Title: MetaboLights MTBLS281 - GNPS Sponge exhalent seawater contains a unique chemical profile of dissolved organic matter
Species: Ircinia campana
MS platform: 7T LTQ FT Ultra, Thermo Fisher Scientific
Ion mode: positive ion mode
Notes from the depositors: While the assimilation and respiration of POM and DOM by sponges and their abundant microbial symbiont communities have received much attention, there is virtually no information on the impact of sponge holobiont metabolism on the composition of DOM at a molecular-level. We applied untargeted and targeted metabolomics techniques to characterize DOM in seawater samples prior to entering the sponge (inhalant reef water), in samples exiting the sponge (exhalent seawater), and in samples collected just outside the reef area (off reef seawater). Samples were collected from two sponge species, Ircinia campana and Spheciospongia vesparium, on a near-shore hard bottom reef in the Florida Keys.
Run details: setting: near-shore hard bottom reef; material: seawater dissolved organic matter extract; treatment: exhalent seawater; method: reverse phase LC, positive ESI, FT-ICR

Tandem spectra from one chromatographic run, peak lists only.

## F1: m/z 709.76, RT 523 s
691.2680 100
692.2681 86
690.7130 20
665.2992 19
673.2317 19
674.1752 19
648.3078 13
663.3225 11
647.1334 11
693.2872 10
700.2026 10
637.1495 10
630.4601 9
627.4506 8
666.2457 8
646.3926 7
656.1937 6
604.9745 6
678.3140 6
587.0717 5
623.1293 5
609.3156 5

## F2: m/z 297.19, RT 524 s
236.1086 100
237.1394 80
279.0890 17
278.1876 6
280.0904 4

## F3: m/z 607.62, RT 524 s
589.1434 100
590.1879 64
563.1967 20
564.2815 20
571.1281 17
572.2176 10
547.1713 9
561.1913 7
545.1284 7
546.4097 7
575.1913 6
597.9953 6
591.0109 6
554.2178 5
562.0760 5
544.1144 5
527.1504 4

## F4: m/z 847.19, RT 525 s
829.2156 100
828.2228 33
802.3311 19
810.8926 14
830.2712 12
787.1282 11
803.2097 11
531.3389 7
807.6384 7
746.9048 7
569.0278 7
774.9146 7
742.8270 7
765.6083 6
607.2896 6
785.4478 6
715.1674 5
806.7301 5
767.1555 5
792.1909 5
816.3814 4
824.8936 4

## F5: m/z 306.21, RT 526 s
288.0734 100
289.1427 28
287.2800 22
262.1890 19
260.1626 16
232.1496 16
244.1119 10
189.0539 10
246.1465 10
261.0772 9
270.2233 9
274.2328 7
176.1127 6
204.0340 5
245.1289 5
242.1856 5
297.1842 4
233.2370 4

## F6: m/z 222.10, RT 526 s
204.0695 100
148.0177 79
129.9279 22
88.0334 14
115.9934 14
203.1386 13
180.0554 11
176.0641 10
194.1566 7
178.0653 6
205.1547 6
98.0400 6
144.0031 5
102.0846 4
161.9977 4

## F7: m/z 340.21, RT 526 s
322.1071 100
323.2151 17
166.0558 13
304.1220 12
294.1808 12
296.1227 10
280.0916 9
219.0836 8
331.4044 6
312.0146 6
295.1224 6
266.0711 5
277.9998 5

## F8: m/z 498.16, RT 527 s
480.1568 100
454.0927 18
481.0192 18
479.3741 18
462.0504 17
463.0471 11
452.1615 10
488.8000 6
489.5347 5
436.2396 5
400.4305 5
466.1412 4
418.0693 4
455.2548 4
434.1627 4
438.0810 4
461.4055 4

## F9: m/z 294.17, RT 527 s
276.1121 100
252.0533 68
248.1672 17
234.0894 15
275.1925 15
250.1473 14
277.0839 13
118.9296 11
116.9832 9
262.0516 8
134.0097 8
249.1748 6
285.0827 6
232.1456 5
233.0217 5
116.0309 4
258.1169 4

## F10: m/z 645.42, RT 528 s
627.1089 100
628.1100 81
609.1420 16
601.1075 14
602.2991 13
599.1354 11
583.2531 10
610.1532 10
636.1503 9
586.0753 8
600.0914 7
629.2463 6
540.1487 6
515.3500 5
584.3529 5

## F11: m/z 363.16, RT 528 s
345.1216 100
344.1909 42
346.1824 23
318.1341 18
319.0364 15
327.1757 13
326.2243 12
301.0810 11
233.1196 8
317.1178 8
331.0966 7
302.1349 6
215.1680 6
304.2162 5
335.1039 5
303.1685 5
316.1563 5
289.2291 5
328.1271 4

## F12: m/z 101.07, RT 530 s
59.8870 100
58.9576 45
82.9671 20

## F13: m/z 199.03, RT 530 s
181.0089 100
96.9336 72
82.9061 60
121.0111 53
99.8906 48
94.9140 43
106.9185 42
92.9217 39
80.8771 38
162.9731 32
110.9979 30
158.1338 24
139.0274 24
124.9648 22
114.1024 21
128.1493 19
71.9039 18
180.1347 18
78.9735 18
157.1139 17
109.0954 15
95.9659 15

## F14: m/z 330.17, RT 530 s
312.1151 100
313.0244 12
270.1164 9
284.0509 6
286.1174 5

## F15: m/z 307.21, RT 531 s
289.1445 100
189.0669 85
288.2220 36
190.0770 32
99.8965 30
171.0601 27
207.0960 25
307.2063 25
290.0677 22
263.1925 15
248.1399 14
147.0730 13
262.1480 11
261.0942 11
246.1327 11
247.1247 11
271.1749 9
208.0684 9
172.1138 8
125.9928 7
279.0630 7
119.0323 6

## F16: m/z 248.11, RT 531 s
230.0856 100
229.0833 94

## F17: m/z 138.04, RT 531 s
95.9083 100
110.0571 61
96.9656 44
120.1253 36
91.9861 19
122.8657 6
102.0264 5
82.0785 4

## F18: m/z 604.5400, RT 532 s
586.2310 100
587.1420 60
560.1945 28
569.1290 20
568.3806 19
559.2784 10
588.2449 10
561.2081 9
585.7247 9
543.2149 9
596.2482 7
544.2584 7
550.0530 6
577.4095 6
550.9801 6
489.2202 6
595.2015 5
572.0956 5
573.3873 5
542.0582 5
533.3451 5
247.0604 5

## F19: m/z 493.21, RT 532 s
247.0794 100
475.1646 56
229.0466 28
476.2128 9
449.1734 8
433.3000 7
431.3544 5
474.2096 5
447.1017 4

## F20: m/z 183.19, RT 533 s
100.9812 100
164.9967 26
141.8502 12
73.9090 10

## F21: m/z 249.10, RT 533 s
231.0898 100
230.1127 12

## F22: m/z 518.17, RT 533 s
500.1806 100
501.0881 34
499.2005 28
483.0892 16
473.1460 15
482.1552 14
474.1518 11
509.1389 8
438.3250 7
458.1851 6
486.1975 6
472.1101 5
455.6633 5
456.3031 5
446.3142 4
465.0459 4
475.1183 4

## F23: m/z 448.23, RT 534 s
430.2423 100
431.1885 43
412.2426 32
220.0377 31
429.2373 25
404.2126 16
386.1182 11
384.0826 11
211.0480 11
402.1840 11
403.1815 9
413.0735 8
428.4028 7
387.2684 6
385.1912 6
417.1384 5
416.1882 5
389.1327 5
405.1704 5
368.1942 5
411.3785 4
366.1860 4

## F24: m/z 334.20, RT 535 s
316.1088 100
317.1919 11
290.2294 10
288.1740 8
272.1450 7
274.1682 5

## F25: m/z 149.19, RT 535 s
121.0126 100
93.0190 33
108.0034 22
115.0995 15
131.0450 8
91.1065 5
109.1229 4

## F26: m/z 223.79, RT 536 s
205.0731 100
206.0574 73
130.0392 40
128.1070 39
177.0848 17
178.0600 16
163.0280 14
165.0456 12
195.0851 12
179.1886 10
196.1497 10
149.0514 10
182.0688 10
150.0599 7
148.0779 6
164.0525 5
181.1712 5
183.0380 5
191.1954 5
180.0350 4

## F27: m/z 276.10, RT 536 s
258.0664 100
216.0451 20
230.1218 19
232.0671 18
174.1211 16
259.0710 14
257.0020 11
234.2319 10
162.1273 10
176.1324 10
143.1320 9
136.1077 9
217.1096 8
214.1450 8
177.1499 8
215.1665 6
244.1537 6
230.9224 6
202.0560 5
247.0612 5
248.2251 5
190.0926 4

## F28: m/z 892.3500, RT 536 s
874.2158 100
830.3155 26
873.3240 24
855.4592 17
882.5229 12
883.2598 11
675.3743 11
775.4988 11
848.2061 10
872.0080 10
856.0284 10
473.9590 9
557.0811 9
520.3941 9
784.4572 9
787.3218 9
828.3073 8
772.3196 8
525.3217 8
374.6986 8
585.4877 8
797.4820 7

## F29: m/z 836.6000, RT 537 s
818.2265 100
800.0176 19
809.0630 15
819.0918 14
764.1235 11
793.2653 10
800.6552 10
773.9396 10
826.9407 9
774.5247 8
792.2213 7
804.2155 7
651.4290 7
790.2855 6
520.7372 6
782.0483 6
654.3975 5
554.1661 4
473.1741 4

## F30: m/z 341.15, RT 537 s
296.0575 100
323.0233 70
100.0395 33
324.1758 19
297.2503 10
322.1659 10
295.1517 9
305.0291 7
308.9736 5
279.1436 5
298.2080 4

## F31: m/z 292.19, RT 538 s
274.1008 100
257.1281 43
275.1396 20
229.1388 19
246.1452 19
248.1912 12
247.1203 12
256.2315 11
204.0515 11
245.2009 8
239.1115 8
260.0887 8
228.1620 8
187.0115 7
264.1232 7
215.0831 7
211.1342 7
200.9957 6
232.2300 6
230.1388 5
283.0156 5
273.2099 5

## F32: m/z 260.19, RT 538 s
156.0727 100
242.0549 43
260.1940 37
218.1001 36
243.0913 19
232.0737 11
214.0374 11
216.1115 9
202.0555 8
200.0519 7
215.0193 7
217.0355 5
98.9934 5
201.0507 5
231.0716 4

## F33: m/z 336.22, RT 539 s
318.1820 100
300.1898 21
319.0245 15
290.1502 15
272.1709 13
292.2816 10

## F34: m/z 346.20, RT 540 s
328.1535 100
302.1335 34
329.0729 29
300.1082 24
284.2214 15
310.1873 12
272.1317 9
248.1340 8
282.2104 8
311.0896 7
318.1713 7
216.0762 7
285.0141 6
208.1663 6
274.1615 6
327.4041 6
314.1570 6
202.2502 6
214.2147 5
260.2252 5
286.1128 5
301.1474 5

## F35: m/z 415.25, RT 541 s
397.1428 100
177.0299 31
371.1605 31
398.2417 30
132.9319 30
327.1196 26
221.0103 16
309.0173 14
369.1285 11
372.2264 11
396.3656 9
353.1479 9
370.1608 8
383.1082 8
265.0077 6
379.1136 6
283.1290 5
354.8685 4
380.1588 4

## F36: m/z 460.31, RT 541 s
415.0994 100
442.1359 30
443.1407 13
416.1985 7
414.1599 5
425.0153 5

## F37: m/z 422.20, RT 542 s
404.1827 100
405.2230 22
378.1718 10
386.1545 10
363.1046 9
403.2890 9
376.1500 9
156.0106 7
394.1538 7
362.0817 6
390.1222 6
360.1363 6
387.0440 5
319.2495 5
173.0378 5
267.0606 5
391.9907 5
377.1665 5
341.2748 5

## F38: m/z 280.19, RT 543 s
203.0803 100
262.0855 82
245.1971 18
234.1621 17
263.1459 15
217.0378 12
236.2227 11
175.0088 11
244.1287 10
235.0806 9
248.1344 8
206.0672 8
161.0844 8
252.0967 7
201.2547 5
185.0513 4
227.0876 4

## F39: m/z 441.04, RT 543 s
423.1533 100
422.2464 96
405.1017 17
396.1572 17
395.0733 17
397.0793 15
404.0228 13
424.0495 12
379.1364 10
378.1886 8
394.1614 7
409.1382 6
413.1592 6
377.2033 6
381.2139 6
431.1277 6
412.4292 6
353.2255 5
360.1897 5
386.1658 5
408.1900 5
380.0935 5

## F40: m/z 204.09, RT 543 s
185.9532 100
167.8528 24
171.9754 23
125.9955 20
176.0069 11
138.0136 10
187.0354 7
161.9629 7
158.0858 6
189.2278 4

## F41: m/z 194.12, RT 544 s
175.9369 100
148.0275 33
165.9706 9

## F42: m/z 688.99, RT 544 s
671.1658 100
670.1973 87
644.1398 24
651.9444 17
627.2568 16
645.0447 16
680.2917 15
672.1700 12
656.9694 9
653.5671 9
679.4274 8
609.0550 8
607.2863 7
626.0924 6
656.0306 6
586.1945 6
565.1167 6
556.3956 5
572.3596 5
634.5076 5
486.3085 4
646.3422 4

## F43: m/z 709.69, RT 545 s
691.1084 100
692.3062 46
665.0923 34
674.2515 20
673.2398 14
691.7565 10
637.6929 8
682.1912 7
647.3730 6
597.3492 6
627.3317 6
693.4147 5
666.3857 5
663.0141 5
700.1601 5
515.3964 4
678.2375 4
616.3470 4
557.2913 4

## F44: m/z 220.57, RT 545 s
203.0067 100
202.0421 76
174.0330 18
177.9705 17
177.0040 17
204.0783 16
191.9867 15
159.9576 14
175.0069 13
164.0831 12
176.0417 10
193.0513 10
190.0501 8
189.0453 6
179.1158 6
205.1596 6
165.0876 5
151.1419 4
187.8564 4
212.2598 4
190.9790 4

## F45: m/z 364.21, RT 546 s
346.2128 100
347.0814 32
318.0750 13
320.1815 10
319.1834 9
304.0679 8
329.0982 8
345.1974 7
302.2640 7
306.1164 6
332.1456 6
328.1049 6
321.0981 6

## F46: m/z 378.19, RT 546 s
360.1719 100
361.1430 26
359.1610 24
334.2099 14
378.1956 12
333.2083 10
332.1895 9
316.1850 6
342.2247 6

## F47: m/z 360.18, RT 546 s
342.1042 100
343.0356 16
316.0985 14
324.1090 11
298.2125 10
314.1436 8
360.1813 8
306.2101 5

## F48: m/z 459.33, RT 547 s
441.0747 100
442.2626 57
423.1210 17
415.3574 15
397.1362 11
416.2321 9
424.1966 8
413.2529 8
414.1016 7
427.1117 7
428.2793 6
387.1893 5
399.3028 5
372.1996 4
431.1625 4

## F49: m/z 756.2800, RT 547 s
737.9163 100
738.4537 22
712.3677 22
720.0067 21
720.6781 14
739.0789 13
702.3920 10
723.7400 9
734.3914 8
728.5167 7
713.3684 6
711.1021 6
694.0420 5
725.1699 5
571.8073 5
556.5721 5
555.7300 4
531.5518 4
697.3013 4
693.3239 4

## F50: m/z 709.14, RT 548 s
691.1180 100
690.2648 50
673.2231 18
664.2447 18
665.2162 16
699.7966 11
647.1235 9
692.1181 7
672.1188 7
645.0244 5
677.0864 4
674.2667 4
655.3293 4
620.3746 4

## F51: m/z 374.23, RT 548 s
356.1554 100
357.1129 48
330.1717 26
328.1817 21
355.1947 17
338.1393 17
329.1686 13
331.3221 10
338.9590 10
312.1608 8
300.1579 8
314.1679 7
346.2465 7
315.1613 6
365.2526 6
284.0726 6
259.0969 6
343.2114 5
313.1916 5
301.0790 5
327.1886 5
288.2654 4

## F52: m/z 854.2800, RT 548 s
836.2392 100
835.3389 41
810.3509 38
837.2090 20
818.0721 16
730.3041 11
808.5960 10
588.4349 9
829.4265 9
491.0806 8
760.4654 8
774.3578 7
748.3128 7
710.2686 7
702.1185 7
525.2766 7
757.4331 7
756.4054 6
485.3318 5
567.1821 5
705.1962 5
845.4054 5

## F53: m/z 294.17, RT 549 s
174.0824 100
276.1799 91
160.9716 17
156.0997 16
277.1337 13
248.1198 12
275.2095 12
236.1581 11
250.1097 10
262.2200 7
118.8860 6
234.1420 5
252.0988 4

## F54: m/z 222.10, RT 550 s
204.0121 100
148.0233 73
129.9548 19
116.0132 14
175.9898 10
203.0862 8
178.1223 8
180.0402 7
205.0038 7
194.1243 7
162.1446 6
101.9760 5
193.0033 5
163.1934 5
147.0340 5
98.0170 4
152.0694 4

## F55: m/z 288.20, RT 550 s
270.0658 100
288.1958 65
271.0651 55
150.0133 25
242.1882 17
244.1420 16
243.0598 15
218.0763 13
260.0232 9
245.9912 8
226.1610 8
214.2132 8
245.1153 8
228.1876 8
252.1158 7
258.1193 6
229.0549 6
232.0671 6
253.2098 6
175.0733 5
230.1121 5
216.0924 5

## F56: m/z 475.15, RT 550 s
457.2130 100
456.1787 65
458.1354 28
430.1676 26
429.0594 26
413.1528 18
439.0144 17
431.0488 16
438.1917 12
411.1391 9
440.0461 9
414.1865 8
343.1614 7
443.1120 7
412.1085 7
465.7339 7
432.2363 6
428.1566 6
344.1368 5
415.0869 5
243.2653 4

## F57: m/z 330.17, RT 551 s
312.1364 100
270.1442 17
313.1263 14
284.1902 8
294.1983 7
286.1716 4

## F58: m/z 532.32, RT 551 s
370.2775 100
514.2532 53
430.2751 36
400.2507 28
515.2333 20
371.2698 20
488.2177 9
431.2520 7
401.2694 7
472.3061 6
496.2696 6

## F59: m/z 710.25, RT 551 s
692.0973 100
693.0388 24
691.2746 19
674.3054 18
666.4127 10
665.5638 7
701.3978 7
648.2194 6
700.7437 6
499.1906 5
667.0939 4
637.8783 4

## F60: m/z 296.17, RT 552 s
278.1124 100
278.9679 59
236.1612 16
250.1185 13
277.2050 11
252.0938 10
251.1233 9
254.1135 7
224.2488 7
268.2123 7
260.1373 6
269.0454 5
234.1795 4
252.9862 4

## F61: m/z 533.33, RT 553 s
370.3124 100
430.3604 38
371.2326 36
400.2828 24
515.1320 23
431.3177 14
401.3813 11
516.1146 10
514.2998 9
496.5092 5
372.4039 5
489.1652 5

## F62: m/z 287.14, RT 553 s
270.1070 100
269.0815 33
243.1079 21
268.1873 7
226.0550 7
241.1563 5
259.1882 4

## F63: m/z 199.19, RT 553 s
180.9983 100
157.9364 48
171.0867 20
139.0518 14
184.0217 13
181.9865 13
157.0718 12
163.1876 9
84.0699 9
120.8673 8
97.9151 7
110.9074 7
129.0173 7
121.9884 6
140.9040 6
86.0365 6
153.1063 5
106.9614 5
135.0440 5
128.1685 5
96.9707 4
100.9849 4
